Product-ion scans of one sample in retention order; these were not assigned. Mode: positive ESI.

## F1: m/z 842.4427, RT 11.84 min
244.1099:185 273.1401:164 274.1501:164 318.2155:197 392.2246:224 465.3674:181 539.3582:176 583.3325:174 610.3265:164 679.4764:188 726.3994:238 727.5754:171 773.0103:202 776.5759:238 779.5742:233 809.6476:195 839.5763:492 839.6284:526 839.6671:447 840.4668:999 840.6245:626 840.7155:250

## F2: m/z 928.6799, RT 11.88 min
260.1014:119 285.0154:125 295.0788:132 301.1892:176 313.0867:114 355.0753:227 362.1591:198 380.0592:161 488.3268:132 507.2888:127 580.3942:141 721.5342:117 764.8598:120 805.5878:133 823.5068:123 843.6531:226 905.6238:122 924.6947:133 925.5573:127 925.6980:538 926.6888:195 928.6757:999

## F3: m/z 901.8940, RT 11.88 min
239.2421:107 377.3783:305 429.4643:119 482.4752:186 515.2474:210 516.2461:123 565.2464:118 575.2619:999 576.2676:225 607.2568:105 625.2610:300 628.2488:133 661.2933:422 662.3016:319 829.8476:185 830.8601:144 847.8565:277 848.8524:139 849.8615:134 865.8638:172 866.8685:142 871.5422:213

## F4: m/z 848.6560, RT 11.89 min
221.1339:133 285.1541:137 286.0076:115 347.2084:117 355.0798:179 375.1794:170 632.5236:119 714.3640:193 715.5464:144 781.5433:155 793.5098:130 795.5631:177 807.8675:141 808.0049:543 809.0056:195 829.4247:137 844.4832:119 845.4789:444 845.7263:299 846.4944:124 846.6902:397 848.6548:999

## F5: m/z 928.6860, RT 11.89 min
182.1509:110 207.2094:96 224.2033:123 249.0802:116 285.0116:114 349.2271:106 381.1727:130 562.3401:102 563.5038:93 586.4832:93 595.4807:96 600.5146:98 641.3405:94 684.3045:104 745.3472:99 876.7229:108 923.7137:101 925.6868:176 925.7380:99 926.6535:186 926.7060:111 928.6858:999

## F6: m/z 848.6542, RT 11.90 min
235.1443:61 237.1481:60 297.1833:76 309.2207:67 357.0748:65 554.8549:77 667.4471:61 720.6068:126 749.5949:66 784.6664:61 785.9953:61 808.0074:168 810.4991:65 844.4377:100 845.4598:104 845.4874:128 845.6192:94 845.6812:192 846.4505:163 846.6178:140 846.6865:192 848.6466:999

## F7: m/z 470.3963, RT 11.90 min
372.8399:44 394.2118:119 411.3144:105 467.4994:59 468.2732:70 468.3261:93 468.3795:86 470.3950:999

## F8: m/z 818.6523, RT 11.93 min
198.9773:145 236.1663:104 351.2138:132 418.2554:174 419.2578:90 505.3535:98 595.4007:113 675.5305:97 706.5334:113 707.5374:180 750.6597:108 759.5541:98 814.4305:139 814.6036:88 815.4485:513 815.7224:187 816.4476:448 816.4913:229 816.5552:136 816.6976:237 816.8362:133 818.6542:999

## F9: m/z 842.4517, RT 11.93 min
184.0669:64 213.1279:88 301.1439:67 311.0576:112 325.1665:68 330.2059:80 368.2231:71 423.3482:67 449.2952:62 460.7807:67 503.2347:67 584.3813:61 592.2910:85 618.4248:79 714.4991:81 741.5495:86 838.6426:94 839.5316:82 839.6363:154 840.4564:423 840.6318:96 842.4442:999

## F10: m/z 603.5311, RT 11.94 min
169.9876:107 190.0915:79 211.2142:49 274.1304:32 489.4144:61 493.3589:47 527.3693:43 568.4337:121 570.4559:56 572.3528:121 575.5273:46 583.4862:71 584.4363:59 586.5032:67 600.4613:53 600.5420:71 601.3229:47 601.4089:42 601.4682:68 601.5169:51 601.5777:76 603.5331:999

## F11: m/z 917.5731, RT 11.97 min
285.2233:223 503.2454:277 533.2725:190 538.3258:167 551.2626:999 552.2668:546 553.2587:172 593.2799:318 607.2545:253 608.2571:179 621.2551:176 635.2988:222 639.2604:903 640.2469:430 641.2413:173 717.4766:182 831.5485:190 899.5032:168 899.5399:319 900.5380:274 915.6935:272 917.5676:718

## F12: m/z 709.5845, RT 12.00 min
175.1564:34 189.1605:42 207.2100:44 257.0641:39 313.1561:47 357.0706:60 362.3640:33 378.3253:48 380.3231:45 385.2274:46 427.3319:93 467.3619:48 473.4428:40 476.2266:35 613.4919:43 638.5037:39 676.7059:36 706.4858:50 706.5274:49 707.5245:39 707.8176:47 709.5835:999

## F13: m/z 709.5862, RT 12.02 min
219.2101:28 280.2560:36 292.2335:29 311.2633:30 357.2318:45 399.2450:33 427.3316:154 429.3339:35 433.3271:30 491.4677:36 523.4390:28 589.5138:31 591.5391:53 596.4643:28 618.4935:31 650.4304:31 690.6520:30 705.4384:32 706.1586:31 706.4887:37 707.5570:36 709.5840:999

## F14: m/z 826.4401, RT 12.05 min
194.9994:24 199.1115:22 228.0939:22 244.1127:45 262.2530:58 298.3701:26 308.2902:24 313.2803:31 322.1396:23 340.1304:26 351.2016:28 368.2096:36 369.2066:29 632.5891:33 654.5368:27 708.6057:31 727.5560:34 760.5404:23 816.0623:23 822.5554:27 824.6602:28 826.4401:999

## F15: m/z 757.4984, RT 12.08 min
176.9908:120 184.0722:618 195.0045:999 501.2581:73 563.5017:346 564.5090:292 565.5135:105 585.4887:79 586.5005:69 591.5350:158 592.5474:163 613.5128:98 614.5223:93 615.5245:83 616.5402:105 617.5479:202 619.5618:66 711.5092:71 753.5912:73 755.5394:137 755.5936:271 757.4927:158

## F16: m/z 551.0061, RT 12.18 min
300.9603:442 302.8031:551 308.9705:586 318.1025:465 334.9638:425 367.4503:545 376.4651:568 382.1791:522 385.4652:999 413.8690:712 419.2273:482 454.9750:465 462.9718:683 472.9752:534 475.2169:431 518.1111:614 527.8753:517 529.4761:534 537.0538:545 545.9528:551 548.3455:591 549.4915:477

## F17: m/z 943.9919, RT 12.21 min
186.9978:142 226.9599:149 286.9982:165 306.8915:118 366.8892:116 477.3849:111 498.1348:116 550.5173:109 563.5020:119 603.5381:109 625.7529:118 652.7846:115 662.9929:125 664.6115:143 680.6556:169 682.6478:477 683.6332:177 695.6871:136 825.0472:123 869.4304:133 941.7029:121 943.9888:999

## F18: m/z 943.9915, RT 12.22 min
247.2396:136 283.2842:160 297.2479:138 337.2740:111 340.2910:136 423.0239:109 439.2248:109 442.4319:136 451.1057:221 524.8427:121 550.4792:150 553.1574:113 577.5225:101 595.1677:101 597.1912:115 633.2210:116 643.8632:113 682.6281:185 712.5408:165 715.4269:101 854.8881:123 943.9952:999

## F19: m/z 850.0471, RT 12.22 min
210.9706:45 214.9210:57 220.0545:59 265.2578:45 299.2573:108 313.2710:73 339.7807:43 491.6860:48 514.9565:43 575.4987:74 589.1647:45 589.4937:49 630.4695:43 680.8901:43 694.0529:51 697.9243:56 710.4125:54 762.4861:43 807.9996:999 809.0129:135 839.5510:62 847.4536:51

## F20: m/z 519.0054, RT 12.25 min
192.8923:278 236.0881:457 309.3823:334 321.9347:618 327.7532:334 340.9749:328 389.7447:322 393.2309:313 395.4809:636 396.4798:354 404.4846:302 424.4790:999 432.4726:562 433.9431:445 442.4861:741 444.2691:270 445.0140:296 447.3526:261 451.4907:431 457.1932:293 480.4902:595 480.9832:278

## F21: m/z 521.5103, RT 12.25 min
170.9750:256 236.9220:256 246.9204:267 311.0621:283 363.8006:261 368.9109:278 368.9747:256 378.9865:281 395.4838:779 402.2325:303 416.8004:432 424.4706:999 432.4797:523 433.9402:561 433.9910:432 441.9337:281 442.4988:454 443.6927:278 451.4878:487 489.4661:286 489.4925:272 498.4879:440

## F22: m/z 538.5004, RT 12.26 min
232.9289:682 292.9728:613 310.8847:599 333.2663:606 349.9869:703 361.2784:523 363.4101:558 385.4633:999 387.2674:620 402.8254:620 414.4645:772 424.3969:723 425.9242:834 441.5161:586 444.2814:765 451.5124:593 453.5041:627 477.4719:579 481.9429:586 498.4901:682 507.5100:634 514.2155:531

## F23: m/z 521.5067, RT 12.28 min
238.8422:240 306.8753:208 312.9644:352 330.9798:378 368.9716:238 386.4763:999 394.7476:186 395.4828:668 404.4822:369 414.9683:188 424.4711:316 424.4895:341 424.9738:246 425.4700:199 425.7181:228 442.4826:807 442.9801:191 451.4850:835 496.2246:210 496.6918:186 507.5076:213 509.9013:186

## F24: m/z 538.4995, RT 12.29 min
204.8955:466 214.9148:747 229.9204:466 232.9285:999 242.8591:352 310.8586:338 331.2052:438 363.8340:342 366.9470:633 368.4566:599 378.8479:409 388.2831:352 395.4794:695 412.1340:461 439.7449:500 439.8121:352 442.2934:514 442.4778:404 451.2248:390 451.4881:457 460.5019:514 475.1493:371

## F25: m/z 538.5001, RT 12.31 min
214.9153:494 245.8928:328 276.8935:332 299.2685:311 327.1608:265 350.1405:307 378.7574:307 395.4872:491 402.9689:339 411.0479:339 424.4824:290 424.9818:286 433.4828:999 453.9574:434 467.8478:272 470.9496:282 471.3725:406 475.0029:357 501.0597:332 506.2226:265 523.9645:268 530.7455:282

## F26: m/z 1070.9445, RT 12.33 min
195.0013:179 244.8634:154 250.9424:143 269.9114:126 289.9225:130 567.7048:141 578.1870:195 589.9095:148 754.9257:126 899.8315:161 922.0157:153 993.9520:126 1011.7143:136 1011.9033:999 1012.9175:236 1013.9114:215 1029.9176:655 1031.9038:228 1031.9470:276 1047.9202:440 1048.9120:218 1049.9395:221

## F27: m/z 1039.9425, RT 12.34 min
364.8035:137 453.8192:121 476.8724:96 512.7009:117 613.4880:101 693.5111:110 874.4666:100 882.9974:104 897.9970:146 903.5024:115 935.5122:119 977.5372:132 977.9474:386 978.8007:116 978.9431:121 995.9500:238 996.0059:161 1005.9594:119 1021.9431:599 1022.9294:147 1037.9486:140 1039.9354:999

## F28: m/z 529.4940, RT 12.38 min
310.2763:311 368.9695:388 369.7665:304 372.2842:300 374.2900:296 374.8826:429 395.4854:995 404.4824:509 404.7173:296 418.7870:311 424.4738:999 432.6879:300 433.4750:532 440.7774:342 446.1245:311 448.6544:365 451.4918:612 463.8907:296 470.1050:327 481.4764:338 487.1345:289 507.4984:304

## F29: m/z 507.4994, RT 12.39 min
205.0101:421 232.9461:400 318.9627:395 363.3296:383 364.8800:387 382.7335:383 385.7683:548 386.4737:999 387.2910:442 414.7759:523 424.4657:803 434.4937:417 439.9127:472 441.9590:468 442.0076:506 442.4778:774 442.9732:387 451.4984:417 453.9380:489 473.1737:417 480.4879:629 483.5476:417

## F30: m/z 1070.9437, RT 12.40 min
330.1027:265 516.0918:180 517.1886:261 596.8553:151 807.9341:182 908.2034:205 921.9984:443 979.8566:149 1011.9064:836 1012.8903:354 1012.9273:296 1013.8765:151 1014.8945:277 1019.6408:176 1029.9268:999 1030.9285:151 1031.9144:362 1032.9224:165 1044.4114:151 1047.9163:859 1048.9299:387 1049.9152:219

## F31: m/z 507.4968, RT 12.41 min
235.0272:229 282.7612:258 291.2628:229 326.3842:319 338.8609:243 363.8390:284 378.2704:255 380.9384:270 401.7735:258 404.4889:396 407.3857:261 416.7363:243 424.4804:299 424.9691:255 433.4818:340 442.4814:325 442.9903:252 444.7585:325 449.2830:328 451.4887:999 451.9872:393 498.4861:255

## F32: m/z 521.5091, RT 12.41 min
255.1363:234 287.8586:258 315.7731:221 321.9764:249 346.2957:239 379.9199:256 386.4749:999 386.9792:212 395.4755:312 396.9993:300 402.8740:197 404.4944:276 423.4785:207 424.4776:364 426.7540:197 433.4837:445 442.4974:460 451.4937:399 459.3227:276 480.9904:204 488.4850:214 504.2176:204

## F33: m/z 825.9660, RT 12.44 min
257.8492:120 295.9407:63 469.9300:91 502.7348:75 535.6744:63 544.2228:72 556.6890:66 559.2490:84 561.8916:79 572.6117:78 577.9689:59 594.2173:73 608.7457:98 626.2120:72 637.2841:65 673.9376:60 694.0014:61 712.6076:83 738.0967:64 748.7499:60 789.9751:69 825.9619:999

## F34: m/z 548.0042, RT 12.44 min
227.9864:424 319.9979:482 358.8454:552 364.2599:424 380.8858:488 393.0240:436 397.9780:430 398.4689:575 412.9404:407 413.2751:418 423.1533:598 431.1717:476 433.7931:395 441.4676:470 451.4986:447 453.9987:401 471.4946:534 480.8554:801 482.5075:703 483.2765:418 523.9756:401 545.9558:999

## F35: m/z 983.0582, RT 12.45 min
261.9835:112 277.1785:100 332.2953:165 404.9005:106 429.0930:140 474.4781:139 479.9216:120 552.6781:137 581.8173:112 710.3035:165 753.1785:115 757.5365:101 779.7446:171 809.1064:170 922.0096:999 923.0125:217 924.0255:218 938.5148:126 940.6290:131 943.9525:103 944.0305:103 956.2169:140

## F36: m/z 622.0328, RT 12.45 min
233.0116:83 250.9828:89 286.8510:75 297.1448:97 304.9610:139 323.1452:95 324.9294:72 419.9844:83 440.3218:83 449.8471:89 469.1974:75 477.9873:109 478.9926:72 479.1779:89 523.9454:67 527.8475:67 538.6299:70 540.0195:138 540.9938:82 552.9902:74 593.9621:117 622.0251:999

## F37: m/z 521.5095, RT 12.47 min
251.9464:383 265.9511:334 316.9357:350 334.7684:326 335.8158:314 379.9715:375 380.3221:709 386.4743:487 386.9806:387 395.4876:560 400.4468:338 424.4778:806 430.2810:528 430.9349:346 433.4786:552 441.9896:314 442.4866:999 451.4825:721 463.0868:278 484.9580:403 486.1439:395 495.1183:298

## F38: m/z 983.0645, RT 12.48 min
267.0468:102 276.2022:65 299.0571:70 349.9281:92 433.9755:102 450.9842:113 472.7961:101 585.8564:94 605.5754:77 679.7238:80 725.7108:77 739.2919:98 830.6313:70 866.7244:99 922.0009:999 922.1457:76 923.0052:204 923.0624:123 923.9983:107 943.8603:101 943.9884:255 977.9793:82

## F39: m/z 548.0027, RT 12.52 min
261.8762:594 267.9888:713 321.9417:839 333.8656:489 341.1747:797 342.9787:580 367.2504:517 376.7742:496 376.9595:629 384.7838:671 385.4762:768 387.0739:692 424.0946:510 426.0206:496 432.8644:580 438.3030:587 441.5062:999 453.9534:594 455.4779:601 464.2835:713 524.9587:594 535.5309:580

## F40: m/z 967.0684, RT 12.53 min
341.0771:110 425.4603:201 459.0294:115 459.8064:125 467.9742:96 498.4864:162 546.8129:130 600.7715:98 649.4434:149 657.7582:91 670.9485:122 679.9258:101 738.4797:112 789.9888:112 790.9725:93 848.3151:139 870.8589:122 902.0059:144 907.9223:108 922.0101:999 923.0076:189 924.0245:155

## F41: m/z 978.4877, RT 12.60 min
385.9912:87 391.1828:130 450.2926:127 620.4678:95 745.8041:103 750.7687:143 786.6357:119 806.6519:121 830.5797:99 849.3083:172 852.6841:94 867.6740:110 872.0750:145 873.0018:130 876.5375:129 922.0046:999 922.9750:157 923.0203:227 944.7244:95 950.4673:116 950.5508:105 971.3065:107

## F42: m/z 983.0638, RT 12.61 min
227.0424:91 348.8459:100 357.0703:75 368.3912:78 396.3099:93 406.8600:89 473.5703:167 480.4709:97 527.1660:70 648.5660:87 654.6653:66 782.0423:75 792.8295:167 817.4575:214 867.6630:136 873.6209:60 894.9991:81 922.0068:999 923.0021:356 943.9886:396 944.0400:101 952.9613:79

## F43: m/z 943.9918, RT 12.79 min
293.1026:25 309.2083:32 424.4694:38 451.5082:26 480.4870:51 481.4851:27 489.9877:66 558.7264:25 565.9611:18 583.8586:21 604.7332:25 662.6501:24 686.7387:19 713.2023:21 714.7021:20 718.7695:30 729.7519:26 742.2750:23 844.8035:19 901.9870:29 921.9889:63 943.9868:999

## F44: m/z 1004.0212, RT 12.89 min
200.1333:93 385.0130:113 406.8529:113 418.9219:103 510.4978:118 548.5068:73 554.6578:65 584.7534:84 599.0521:64 643.9574:60 671.9177:58 730.6711:105 749.5327:105 820.9320:62 914.0593:83 921.9940:183 925.5248:105 943.9927:999 944.9893:316 945.9825:59 949.8278:62 1001.5096:84

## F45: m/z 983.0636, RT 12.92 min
321.0540:110 424.9323:89 426.8385:112 459.5130:120 466.8602:88 479.0385:79 543.2086:53 648.6147:66 652.7200:100 722.0615:62 739.7383:84 796.6394:88 815.6530:98 890.6914:54 892.8936:63 922.0072:999 923.0149:211 923.1031:124 924.0116:52 924.0699:47 944.9821:112 951.4209:75

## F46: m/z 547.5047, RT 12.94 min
176.0079:663 211.9292:539 246.9812:760 274.9884:654 283.0586:628 289.1534:752 304.9625:742 324.8258:681 334.1208:424 347.2105:424 350.9363:486 367.3859:769 390.8982:451 396.9796:742 401.8695:663 401.9632:539 403.0275:557 414.2685:539 432.9444:769 433.9562:504 447.2127:999 545.9592:486

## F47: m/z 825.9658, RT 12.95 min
321.1685:41 337.8939:45 447.9262:62 466.8956:60 470.8826:66 519.8810:49 549.7814:75 556.3040:61 559.4126:59 581.9209:76 601.0088:33 602.7466:41 621.3784:92 656.9102:74 660.7294:42 694.9512:44 710.7067:65 781.0385:48 822.0283:106 822.0764:139 824.0037:33 825.9713:999

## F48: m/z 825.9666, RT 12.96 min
279.1270:39 299.9164:61 322.0186:40 409.0469:53 425.0985:41 466.8753:32 469.9157:45 480.9025:44 501.3416:30 505.9829:35 518.2604:36 519.0072:31 577.8228:32 608.7009:40 620.7836:45 693.9999:31 751.6058:36 790.0103:30 814.9454:53 822.0438:39 823.0527:39 825.9740:999

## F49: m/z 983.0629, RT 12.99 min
289.0741:51 313.1081:88 349.1990:68 394.9776:79 427.4078:101 470.0210:52 493.8219:48 527.8016:55 585.9146:60 643.1145:52 677.7568:50 688.6127:65 722.7581:46 744.6552:47 775.1050:55 814.7055:62 820.6657:49 915.8528:48 922.0140:999 923.0031:374 923.9969:65 943.9911:154

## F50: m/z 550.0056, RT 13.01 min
284.9363:633 313.0544:883 319.8884:990 330.9564:562 339.2146:606 363.1141:758 376.8121:616 389.8088:464 400.0050:544 413.4724:999 444.8957:606 450.8672:482 453.7995:384 455.9305:428 497.1737:482 543.8976:455

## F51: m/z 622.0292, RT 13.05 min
269.9411:36 271.8721:85 273.0958:98 280.0106:109 290.9776:81 294.9278:152 379.8651:85 396.9095:53 406.7962:48 413.9777:72 415.9642:115 454.9601:53 455.9953:133 475.0361:67 497.7193:52 540.0208:300 546.0021:97 558.0208:72 622.0280:999

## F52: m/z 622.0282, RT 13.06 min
218.9973:82 254.9224:92 257.0403:112 312.9701:84 322.9445:63 343.1751:87 350.9619:102 355.1934:80 415.9775:59 438.1898:51 438.7910:62 442.3043:85 447.8988:92 457.9887:59 470.9518:53 477.9871:103 494.9349:60 495.1768:84 506.9019:131 540.0020:98 558.0224:109 622.0313:999

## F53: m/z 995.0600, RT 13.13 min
429.8731:108 502.8548:88 528.8076:59 532.4976:104 601.9592:88 684.8294:114 685.7987:92 699.5377:75 722.7809:60 796.5867:77 808.6552:63 840.7801:48 845.9351:82 856.9284:89 884.0168:89 902.9998:93 922.0138:999 923.0116:274 923.1086:108 924.0258:82 927.3654:111 992.7157:102

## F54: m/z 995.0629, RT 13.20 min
403.8877:77 415.3761:88 437.9191:95 531.0109:83 679.1879:59 682.8420:104 693.9742:54 721.8773:68 741.1917:46 750.6757:47 768.6747:62 776.0169:45 801.8641:82 884.6143:76 922.0124:999 922.2230:42 923.0238:179 924.0429:86

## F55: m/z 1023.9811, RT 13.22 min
332.0107:130 339.1095:91 451.4276:149 538.8152:97 576.6376:101 694.6789:91 731.1137:153 735.0823:157 746.2954:125 766.8570:144 767.3639:194 789.9668:84 814.3108:106 815.5684:95 922.0110:205 923.0331:88 924.0074:121 943.9865:112 977.9803:86 990.9906:97 1005.9576:999 1006.9592:127

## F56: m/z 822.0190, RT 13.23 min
488.7866:296 505.9135:186 528.8875:416 529.1492:239 538.9901:274 554.0032:150 582.9794:124 604.7614:460 640.6930:358 649.1130:252 693.9801:225 708.8391:225 715.1278:186 725.0554:208 822.0079:999

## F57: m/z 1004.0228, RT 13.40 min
185.0394:51 431.9109:81 439.9931:61 464.8378:63 480.4893:53 519.9462:43 535.7441:39 541.5237:58 547.5071:59 602.7546:48 708.9529:39 728.9402:40 768.0236:66 768.7800:39 774.6814:46 872.0330:46 922.0179:54 943.9885:999 945.0313:72 945.9803:40 946.0297:68 946.5633:44

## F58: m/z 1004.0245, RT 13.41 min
301.2720:70 352.8889:132 465.3888:111 489.4957:92 500.1273:101 549.0525:80 556.5115:113 611.2338:105 681.9981:96 697.7673:76 731.0362:108 742.5710:116 753.6931:116 760.7880:74 763.1273:65 858.5189:85 889.5722:97 895.0184:81 922.0081:69 943.9954:999 944.9977:194 945.0557:88

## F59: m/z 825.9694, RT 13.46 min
340.9239:66 362.7845:83 410.1476:67 560.8907:101 560.9581:59 567.1183:97 594.8099:57 598.7264:68 598.7785:88 600.7125:55 610.9355:129 621.7201:82 624.7565:80 627.7196:120 632.8488:57 649.3239:65 656.7256:107 658.7689:87 671.9244:115 693.9510:194 822.0211:130 825.9672:999

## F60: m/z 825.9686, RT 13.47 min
264.9160:66 276.8598:42 319.9216:77 398.1106:52 430.0996:51 505.0221:54 512.8444:64 513.1211:39 532.7908:60 562.7181:43 571.7650:43 581.9392:49 592.6811:45 607.1453:43 622.0584:48 671.6237:50 678.8191:49 715.8115:49 774.8269:44 822.0179:120 822.9832:56 825.9700:999

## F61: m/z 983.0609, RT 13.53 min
337.1102:54 348.9054:58 398.9438:33 462.0638:79 535.5113:90 708.7136:59 722.7923:68 724.9017:92 729.0742:57 737.6001:39 740.1014:59 790.4686:82 872.7695:48 878.6772:62 881.7611:47 915.9116:57 921.5781:41 922.0067:999 923.0297:180 924.0032:107 943.9913:117 944.2876:64

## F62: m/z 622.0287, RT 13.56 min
248.9830:82 353.9649:132 355.9217:91 357.0062:120 382.0457:105 393.9869:69 396.0358:69 397.0138:86 413.9536:78 463.1662:70 475.9958:86 477.9792:66 502.9199:92 512.1305:59 512.8354:90 523.1390:66 540.0103:94 542.7968:80 558.0015:70 558.0454:61 589.9382:87 622.0311:999

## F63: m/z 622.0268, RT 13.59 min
282.8477:52 302.0490:86 315.1200:91 343.9158:97 347.0338:82 349.9725:63 350.7870:56 358.9292:67 382.9582:46 390.9362:65 396.9731:33 433.8212:48 458.8765:94 459.5638:130 474.8766:48 476.9989:44 487.4687:74 509.3392:51 529.6957:28 540.0023:188 558.0101:46 622.0331:999

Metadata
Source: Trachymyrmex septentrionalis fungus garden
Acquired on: maXis
This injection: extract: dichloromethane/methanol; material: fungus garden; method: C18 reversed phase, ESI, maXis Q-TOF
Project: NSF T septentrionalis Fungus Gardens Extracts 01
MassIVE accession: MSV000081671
